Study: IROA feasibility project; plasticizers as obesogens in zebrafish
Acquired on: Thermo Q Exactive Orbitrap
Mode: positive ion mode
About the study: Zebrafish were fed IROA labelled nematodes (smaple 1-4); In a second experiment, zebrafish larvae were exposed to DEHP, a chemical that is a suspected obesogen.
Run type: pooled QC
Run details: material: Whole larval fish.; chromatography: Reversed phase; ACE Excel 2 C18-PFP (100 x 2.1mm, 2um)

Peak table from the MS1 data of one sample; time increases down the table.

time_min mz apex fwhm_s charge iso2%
9.79 181.122 2.4e5 3 1 -
9.80 254.058 1.0e6 2 1 4
9.80 152.107 5.7e5 2 1 -
9.80 276.042 3.2e5 2 1 -
9.80 255.210 2.1e5 2 1 -
9.83 156.559 6.4e5 2 2 -
9.83 151.112 5.1e5 3 1 -
9.83 133.101 4.6e5 2 1 -
9.83 246.169 3.9e5 3 - -
9.83 179.106 2.5e5 2 1 -
9.83 260.185 7.1e5 3 1 -
9.83 147.554 2.3e5 2 - -
9.84 98.984 1.4e5 58 - -
9.85 205.122 5.9e5 2 1 -
9.85 156.042 1.8e5 11 - -
9.85 172.070 3.1e5 2 - -
9.85 160.562 2.9e5 2 2 -
9.85 193.122 1.7e5 3 1 -
9.85 151.557 1.6e5 2 - -
9.85 261.109 1.8e5 3 1 -
9.85 245.114 1.5e5 2 1 -
9.86 256.154 1.8e5 3 1 -
9.86 154.079 1.4e5 2 - -
9.86 140.068 1.1e6 14 - -
9.87 249.109 1.1e6 2 1 -
9.87 227.128 8.9e5 5 1 -
9.87 121.101 7.6e5 2 1 -
9.87 130.065 6.8e5 2 1 -
9.87 222.101 6.0e5 2 2 -
9.87 225.109 5.4e5 2 1 -
9.87 157.122 4.4e5 2 1 -
9.87 141.554 3.9e5 2 - -
9.87 167.107 3.2e5 2 1 -
9.87 282.101 2.8e5 2 1 -
9.87 182.580 2.8e5 2 2 -
9.87 148.539 2.8e5 2 - -
9.87 149.096 2.0e5 2 - -
9.87 443.194 1.5e5 2 1 -
9.87 286.201 1.3e6 2 1 2
9.87 159.564 1.8e5 2 - -
9.88 273.169 9.9e5 2 1 2
9.88 318.227 2.5e5 2 1 -
9.89 171.138 3.4e5 2 1 -
9.89 153.127 2.4e5 2 1 -
9.89 89.507 1.7e5 6 - -
9.89 216.159 2.2e5 3 1 -
9.90 168.067 1.4e5 2 2 -
9.91 363.217 1.2e6 2 1 4
9.91 244.154 3.8e5 5 1 -
9.91 209.117 2.7e5 5 1 -
9.91 232.155 2.0e5 3 1 -
9.91 174.067 1.7e5 3 2 -
9.91 262.625 1.3e5 2 2 -
9.91 189.112 4.4e5 2 1 -
9.91 171.102 2.2e5 3 1 -
9.91 155.059 1.4e5 2 2 -
9.92 113.096 3.6e5 2 1 -
9.92 173.117 2.9e5 2 1 -
9.92 95.086 1.9e5 2 1 -
9.92 147.062 1.7e5 2 - -
9.93 277.141 2.6e5 3 1 -
9.93 237.147 2.3e5 3 1 -
9.93 92.522 3.5e5 60 - -
9.94 151.075 4.6e5 3 1 -
9.94 296.070 4.0e5 3 1 -
9.95 82.022 1.9e5 8 - -
9.95 89.507 1.8e5 5 - -
9.96 157.122 7.9e5 2 1 -
9.96 152.016 6.1e5 3 1 5
9.96 139.111 5.6e5 2 1 -
9.96 102.532 2.0e5 88 - -
9.96 167.085 2.7e5 2 1 -
9.96 223.169 2.6e5 4 1 -
9.97 293.076 2.2e5 2 1 -
9.97 146.064 2.2e5 2 - -
9.97 166.076 2.0e5 2 2 -
9.97 249.091 1.6e5 2 1 -
9.98 192.099 1.4e6 2 1 -
9.98 187.144 5.0e5 2 1 -
9.98 134.054 3.7e5 2 - -
9.98 139.039 1.9e5 2 1 -
9.98 153.091 1.6e5 4 1 -
10.00 216.159 4.9e5 2 1 -
10.00 113.096 3.7e5 2 1 -
10.00 95.086 1.8e5 2 - -
10.00 139.018 1.7e5 129 - -
10.00 229.143 1.1e6 2 1 -
10.00 251.124 9.9e5 2 1 -
10.00 211.133 5.4e5 2 1 -
10.00 193.122 1.7e5 2 - -
10.01 271.153 2.8e5 2 1 -
10.01 201.055 1.5e5 2 2 -
10.01 361.106 1.5e5 3 - -
10.01 123.044 1.4e6 2 1 -
10.01 119.049 6.6e5 2 1 -
10.01 147.044 6.3e5 2 1 23
10.01 140.036 5.3e5 3 - -
10.01 362.117 5.1e5 2 1 3
10.01 107.049 2.3e5 3 1 -
10.01 372.157 1.9e5 2 1 29
10.01 305.044 1.8e5 3 - -
10.01 131.031 1.8e5 3 - -
10.01 150.523 1.7e5 3 - -
10.01 384.099 1.6e5 2 1 -
10.01 326.096 1.6e5 3 1 -
10.01 293.136 1.4e5 3 - -
10.01 151.544 1.0e6 3 2 -
10.01 245.045 9.8e5 2 2 -
10.01 223.049 6.3e5 2 2 -
10.01 172.058 1.9e5 3 - -
10.01 248.052 1.8e5 2 - -
10.01 320.088 1.8e5 1 - -
10.01 160.550 1.7e5 2 - -
10.01 357.574 1.5e5 1 2 -
10.01 141.518 1.4e5 3 - -
10.02 607.224 2.5e5 2 1 -
10.02 152.561 1.8e5 3 - -
10.02 263.125 1.4e5 3 - -
10.02 173.117 5.3e5 3 1 -
10.02 224.127 2.4e5 2 1 -
10.02 258.169 2.0e5 3 1 -
10.02 218.567 1.6e5 2 2 -
10.02 127.112 6.3e5 2 1 -
10.02 241.142 2.9e5 4 1 -
10.02 111.541 2.9e5 4 - -
10.03 156.068 1.4e5 2 - -
10.03 253.142 1.3e5 3 - -
10.03 147.062 3.2e5 3 - -
10.03 281.135 1.7e5 4 1 -
10.04 249.109 4.2e5 2 1 -
10.04 209.115 5.7e5 2 1 -
10.04 213.148 1.4e5 4 1 -
10.04 230.175 2.3e5 2 1 -
10.04 212.164 1.4e5 2 - -
10.05 187.133 8.3e5 2 1 -
10.05 169.122 5.7e5 3 1 -
10.05 227.128 4.7e5 3 1 -
10.05 123.116 2.0e5 2 1 -
10.05 154.070 2.4e5 2 2 -
10.05 82.022 1.9e5 14 - -
10.06 89.507 1.8e5 7 - -
10.06 202.144 2.8e5 2 1 -
10.06 162.076 1.9e5 2 - -
10.07 177.127 2.8e5 2 1 -
10.08 223.169 2.5e5 3 1 -
10.09 201.112 2.6e5 2 1 -
10.09 333.155 2.4e5 2 1 -
10.09 137.096 2.1e5 3 1 -
10.09 237.109 1.8e5 2 1 -
10.09 119.086 1.5e5 3 - -
10.09 361.200 1.8e5 2 1 -
10.10 209.081 2.3e5 2 1 -
10.10 171.102 2.0e5 3 1 -
10.11 259.153 1.9e5 3 1 -
10.11 312.216 1.7e5 2 1 -
10.12 377.185 1.8e5 2 1 -
10.14 158.546 2.3e5 2 2 -
10.15 254.139 1.2e6 2 1 -
10.15 219.101 5.5e5 2 1 -
10.15 191.106 5.1e5 3 1 -
10.15 179.060 2.5e5 2 2 -
10.15 259.094 2.5e5 2 1 -
10.15 261.109 2.4e5 3 - -
10.15 167.551 2.2e5 2 2 -
10.15 286.201 1.6e5 2 1 -
10.15 162.076 1.5e5 2 - -
10.15 215.127 1.4e5 4 1 -
10.16 82.537 4.4e5 85 - -
10.16 89.507 1.6e5 2 - -
10.16 229.143 2.7e5 3 1 -
10.16 323.146 1.4e5 2 1 -
10.18 311.146 1.9e5 2 1 -
10.18 293.136 1.3e5 3 1 -
10.19 213.146 3.0e5 3 1 -
10.19 199.133 2.5e5 3 1 -
10.19 217.144 1.4e5 2 1 -
10.19 191.164 2.9e5 3 1 -
10.21 191.088 1.4e6 2 2 -
10.21 157.085 1.3e6 2 1 1
10.21 278.197 9.2e5 2 1 3
10.21 179.580 8.6e5 2 2 -
10.21 306.226 2.4e5 2 1 -
10.21 225.148 2.1e5 2 1 -
10.21 280.143 1.9e5 2 2 -
10.21 175.096 5.8e5 2 1 -
10.21 300.216 2.0e5 2 1 -
10.21 292.212 1.7e5 2 1 -
10.21 162.586 1.5e5 2 2 -
10.22 156.042 1.6e5 41 - -
10.24 229.143 3.6e5 2 1 -
10.26 89.507 1.3e5 2 - -
10.27 310.200 3.2e5 4 1 -
10.28 94.045 6.7e5 130 - -
10.29 243.158 1.2e6 2 1 2
10.29 261.169 7.4e5 2 1 -
10.29 283.151 3.9e5 2 1 -
10.29 170.575 2.0e5 2 2 -
10.29 191.088 1.5e5 2 2 -
10.29 295.151 1.4e5 4 1 -
10.33 82.022 1.9e5 33 - -
10.34 293.136 1.2e6 2 1 -
10.34 271.153 6.8e5 2 1 -
10.34 164.070 1.9e5 2 1 -
10.35 243.158 9.4e5 2 1 -
10.35 261.169 5.0e5 2 1 9
10.35 283.151 2.9e5 2 1 -
10.36 432.310 1.4e5 2 1 -
10.36 171.138 5.7e5 2 1 -
10.36 153.127 3.1e5 2 1 -
10.36 332.242 2.4e5 2 1 -
10.36 308.164 1.6e5 2 - -
10.36 170.575 1.3e5 2 2 -
10.37 225.148 1.9e5 3 1 -
10.37 305.196 3.2e5 2 1 -
10.37 327.177 2.0e5 2 1 -
10.37 229.143 1.6e5 4 1 -
10.38 89.507 1.6e5 2 - -
10.38 213.575 2.1e5 2 2 -
10.38 369.152 1.8e5 2 1 -
10.39 347.170 5.9e5 2 1 3
10.39 215.127 4.6e5 2 1 -
10.39 364.197 2.8e5 2 1 -
10.40 129.091 2.0e5 2 - -
10.40 70.013 7.3e5 69 - -
10.41 311.146 1.7e5 3 1 -
10.41 89.507 1.4e5 2 - -
10.41 291.216 1.4e5 4 1 -
10.43 257.225 3.7e5 2 1 -
10.44 250.144 2.7e5 2 1 -
10.45 148.562 3.3e5 2 - -
10.45 189.589 2.9e5 2 2 -
10.45 140.068 1.3e6 4 1 -
10.45 157.567 9.3e5 2 2 -
10.45 135.117 7.2e5 2 1 -
10.45 181.122 4.4e5 2 1 -
10.45 236.117 4.2e5 2 2 -
10.45 239.125 4.1e5 2 1 -
10.45 171.138 3.2e5 2 1 -
10.45 296.117 2.2e5 2 1 -
10.45 383.204 1.4e5 2 1 -
10.46 163.111 1.5e5 2 - -
10.46 88.023 2.5e5 2 - -
10.46 123.080 3.3e5 3 - -
10.46 448.304 1.7e5 2 1 11
10.47 466.316 5.4e5 2 1 5
10.47 271.206 3.9e5 2 1 -
10.48 427.265 6.2e5 2 1 4
10.48 274.200 4.5e5 2 1 -
10.48 260.185 3.1e5 2 1 -
10.48 405.283 1.6e5 2 1 -
10.49 211.133 1.1e6 2 1 -
10.49 246.169 6.3e5 3 - -
10.49 175.075 5.8e5 2 2 -
10.49 89.507 1.6e5 25 - -
10.49 163.567 1.5e5 2 2 -
10.50 155.106 1.3e6 2 1 -
10.50 173.117 2.4e5 3 1 -
10.51 322.180 2.7e5 2 1 -
10.51 147.062 2.1e5 2 - -
10.52 263.125 3.3e5 4 1 -
10.52 185.153 1.5e5 2 1 -
10.53 241.142 6.4e5 4 1 1
10.54 237.102 1.1e6 2 1 -
10.54 259.084 5.8e5 2 1 -
10.54 223.133 2.2e5 3 1 -
10.55 255.158 2.2e5 4 - -
10.55 334.129 1.5e5 2 1 -
10.55 310.200 8.3e5 2 1 -
10.56 130.065 5.0e5 2 1 -
10.58 266.172 4.7e5 2 1 -
10.58 226.180 9.6e5 2 1 -
10.58 223.093 1.7e5 2 1 -
10.58 218.138 1.5e5 2 - -
10.58 201.112 3.3e5 3 1 -
10.59 191.107 2.7e5 2 1 -
10.60 387.274 1.5e5 2 1 -
10.60 427.265 4.2e5 3 1 4
10.60 226.143 1.6e5 3 1 -
10.62 273.169 6.4e5 2 1 -
10.62 323.145 3.2e5 4 1 -
10.62 295.150 1.6e5 3 1 -
10.62 243.158 3.8e5 3 1 -
10.62 265.141 1.8e5 3 1 -
10.62 225.148 1.7e5 3 - -
10.64 185.117 1.4e6 2 1 -
10.64 227.164 6.8e5 2 1 -
10.64 125.096 4.9e5 2 1 -
10.64 157.122 3.1e5 3 1 -
10.64 171.102 2.9e5 3 1 -
10.64 162.067 1.2e6 2 2 -
10.64 225.109 7.9e5 2 1 -
10.64 150.559 3.5e5 2 2 -
10.64 153.091 2.8e5 3 1 -
10.65 432.310 2.9e5 2 1 -
10.65 414.298 1.9e5 2 1 -
10.65 450.322 1.4e5 2 1 -
10.67 361.184 3.7e5 2 1 -
10.67 310.200 2.3e5 3 1 -
10.67 378.212 2.1e5 2 1 -
10.67 151.075 2.6e5 3 1 -
10.67 215.127 2.2e5 3 1 -
10.69 256.108 1.5e5 2 1 -
10.70 166.122 2.1e5 2 1 -
10.70 184.133 2.0e5 2 1 -
10.71 387.202 2.7e5 2 1 -
10.72 302.232 3.9e5 2 1 -
10.72 199.180 1.5e5 2 - -
10.72 113.036 1.4e5 4 - -
10.73 88.023 3.9e5 3 - -
10.73 306.226 7.8e5 3 - -
10.73 79.018 7.4e5 4 - -
10.73 175.080 1.8e5 2 - -
10.73 320.242 1.1e6 3 - -
10.73 188.585 1.3e5 2 - -
10.74 593.324 1.1e6 2 1 9
10.74 587.311 6.6e5 2 1 8
10.74 239.164 6.3e5 2 1 -
10.74 313.143 5.9e5 2 1 10
10.74 319.149 4.1e5 2 - -
10.74 354.159 2.5e5 3 1 -
10.74 153.091 2.3e5 2 - -
10.74 107.085 1.8e5 2 - -
10.74 221.153 1.4e5 2 - -
10.74 108.536 1.4e5 3 - -
10.74 125.096 1.3e6 2 1 -
10.74 97.101 2.0e5 2 - -
10.74 166.074 1.7e5 3 - -
10.74 229.143 5.7e5 2 1 -
10.74 169.594 4.2e5 3 2 -
10.74 383.166 3.4e5 2 1 -
10.74 143.106 2.9e5 2 - -
10.74 273.169 2.5e5 2 1 -
10.75 361.184 7.5e5 2 1 -
10.75 378.212 3.4e5 2 1 -
10.75 321.245 1.9e5 3 - -
10.75 157.069 1.5e5 2 - -
10.75 307.229 1.5e5 3 - -
10.75 343.174 1.4e5 2 - -
10.75 111.541 4.1e5 4 - -
10.75 201.149 2.5e5 2 1 -
10.76 224.127 1.9e5 2 1 -
10.76 183.138 1.5e5 3 1 -
10.76 253.143 1.7e5 2 1 -
10.76 129.091 2.1e5 2 - -
10.78 211.097 7.4e5 2 1 -
10.78 311.146 1.6e5 2 1 -
10.79 104.030 3.8e5 41 - -
10.79 218.153 3.0e5 3 1 -
10.79 165.091 1.8e5 3 - -
10.80 327.141 1.7e5 2 1 -
10.82 213.148 5.2e5 3 1 -
10.82 231.158 1.4e5 2 1 -
10.84 275.184 1.2e6 2 1 2
10.84 198.096 2.1e5 2 2 -
10.84 177.583 2.7e5 2 2 -
10.84 193.122 1.7e5 3 1 -
10.84 309.167 1.4e5 3 1 -
10.86 201.148 2.6e5 2 1 -
10.86 220.583 2.4e5 2 2 -
10.86 200.069 1.6e5 3 2 -
10.86 243.158 1.4e5 3 1 -
10.87 229.143 1.1e6 2 1 -
10.87 361.184 7.7e5 2 1 3
10.87 378.212 5.6e5 2 1 2
10.87 173.081 3.0e5 2 1 -
10.87 334.129 1.5e5 2 1 -
10.87 383.166 4.1e5 2 1 -
10.88 169.063 2.3e5 3 2 -
10.88 112.076 1.2e6 2 1 -
10.88 147.068 8.6e5 3 - -
10.88 507.266 3.7e5 2 1 -
10.88 187.126 3.3e5 3 1 -
10.88 317.148 2.5e5 2 1 -
10.88 276.117 2.5e5 2 1 -
10.88 148.550 2.2e5 3 - -
10.88 199.108 2.0e5 2 - -
10.88 136.062 2.0e5 3 - -
10.88 215.578 1.8e5 2 2 -
10.88 127.056 1.7e5 3 - -
10.88 255.065 1.4e5 3 1 -
10.88 254.136 1.1e6 2 1 -
10.88 86.096 9.5e5 2 1 -
10.88 124.052 3.7e5 2 - -
10.88 115.047 2.6e5 2 - -
10.88 311.127 1.5e5 3 1 -
10.88 106.041 1.4e5 3 - -
10.89 297.166 8.1e5 2 1 -
10.89 275.124 2.0e5 2 - -
10.90 275.184 7.1e5 2 1 -
10.90 253.142 2.7e5 2 - -
10.90 177.583 1.4e5 2 2 -
10.90 89.507 1.5e5 9 - -
10.91 140.068 9.2e5 39 - -
10.93 241.142 2.0e5 3 1 -
10.93 261.109 1.9e5 4 1 -
10.96 226.127 1.6e5 2 2 -
10.96 331.248 1.2e6 2 1 3
10.96 295.227 7.1e5 2 1 2
10.96 205.614 3.1e5 2 2 -
10.96 353.228 2.8e5 2 1 -
